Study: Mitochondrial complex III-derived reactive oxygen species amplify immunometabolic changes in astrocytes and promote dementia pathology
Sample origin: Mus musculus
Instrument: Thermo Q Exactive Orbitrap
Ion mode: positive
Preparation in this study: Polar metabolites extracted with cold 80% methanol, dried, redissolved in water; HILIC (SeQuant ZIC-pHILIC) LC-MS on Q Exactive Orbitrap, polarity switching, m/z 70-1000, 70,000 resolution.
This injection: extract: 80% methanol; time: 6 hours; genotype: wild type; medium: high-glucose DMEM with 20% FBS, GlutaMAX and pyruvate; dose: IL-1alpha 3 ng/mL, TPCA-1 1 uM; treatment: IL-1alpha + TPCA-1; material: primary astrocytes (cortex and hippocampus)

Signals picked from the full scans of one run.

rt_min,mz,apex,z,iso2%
12.60,493.853,7.7e4,-,-
12.60,210.133,5.2e4,-,-
12.60,539.836,4.5e4,-,-
12.60,794.701,3.5e4,-,-
12.60,170.081,3.4e4,-,-
12.62,260.052,2.8e5,1,-
12.62,190.071,2.4e5,-,-
12.62,145.049,2.0e5,-,-
12.62,382.959,4.6e4,-,-
12.62,224.031,4.1e4,-,-
12.62,180.086,3.5e4,-,-
12.64,284.052,5.8e4,-,-
12.64,263.052,5.0e4,-,-
12.64,120.090,4.1e4,-,-
12.66,278.063,1.6e5,-,-
12.66,709.933,6.6e4,-,-
12.66,480.936,4.6e4,-,-
12.66,161.992,4.1e4,-,-
12.66,154.049,3.6e4,-,-
12.66,140.034,3.5e4,-,-
12.68,109.028,6.9e4,-,-
12.68,207.005,5.9e4,-,-
12.68,225.015,3.8e4,-,-
12.68,206.066,3.7e4,-,-
12.70,540.833,1.5e5,-,-
12.70,993.906,1.3e5,-,-
12.73,283.018,2.6e5,-,-
12.73,562.154,1.3e5,1,-
12.73,654.767,8.6e4,-,-
12.73,706.981,5.1e4,-,-
12.73,333.085,4.3e4,-,-
12.73,307.083,3.5e4,-,-
12.75,993.505,1.9e5,-,-
12.75,993.705,1.8e5,-,-
12.75,993.304,1.4e5,1,-
12.75,454.815,8.5e4,-,-
12.75,994.106,8.3e4,-,-
12.75,306.118,6.8e4,-,-
12.75,120.966,5.5e4,-,-
12.75,323.078,5.2e4,-,-
12.75,827.922,4.0e4,3,-
12.75,292.126,3.9e4,-,-
12.77,175.144,3.6e5,1,-
12.77,313.111,1.3e5,-,-
12.77,578.774,1.1e5,-,-
12.77,218.942,6.7e4,-,-
12.77,710.077,4.4e4,-,-
12.79,261.036,3.9e5,1,-
12.79,554.816,6.2e4,-,-
12.79,145.097,6.1e4,-,-
12.79,262.139,5.9e4,-,-
12.79,118.082,5.5e4,-,-
12.79,557.859,5.0e4,-,-
12.81,656.764,7.2e4,-,-
12.81,181.014,4.6e4,-,-
12.81,380.166,3.5e4,-,-
12.83,290.145,7.5e4,-,-
12.83,710.220,4.4e4,-,-
12.83,676.752,4.3e4,-,-
12.85,460.823,2.7e5,-,-
12.85,367.134,1.0e5,-,-
12.85,265.055,7.4e4,-,-
12.85,437.133,6.9e4,-,-
12.85,498.808,6.1e4,-,-
12.85,709.790,5.5e4,-,-
12.87,219.005,6.5e4,-,-
12.87,237.015,5.9e4,-,-
12.87,241.154,5.2e4,-,-
12.87,993.104,5.1e4,-,-
12.87,290.063,3.6e4,-,-
12.91,273.036,3.4e5,1,-
12.91,313.029,1.5e5,-,-
12.91,118.082,5.3e4,-,-
12.91,308.076,4.7e4,-,-
12.91,558.803,3.5e4,-,-
12.91,410.122,3.5e4,-,-
12.93,142.948,4.1e5,-,-
12.93,358.875,2.2e5,-,-
12.93,240.924,1.9e5,-,-
12.93,416.871,1.2e5,-,-
12.93,330.072,9.8e4,-,-
12.93,338.901,8.2e4,-,-
12.93,303.047,6.3e4,-,-
12.93,458.847,5.5e4,-,-
12.93,562.815,5.3e4,-,-
12.93,536.820,4.6e4,-,-
12.93,394.091,4.5e4,-,-
12.93,482.805,3.6e4,-,-
12.95,436.865,3.3e5,1,-
12.95,379.915,1.4e5,-,-
12.95,291.047,1.1e5,-,-
12.95,262.906,9.8e4,-,-
12.95,380.111,7.9e4,-,-
12.95,158.922,6.1e4,-,-
12.97,183.974,1.3e5,-,-
12.97,380.857,7.4e4,-,-
12.97,503.891,6.1e4,-,-
12.97,460.866,3.7e4,-,-
12.97,525.873,3.5e4,-,-
13.00,207.998,2.7e5,-,-
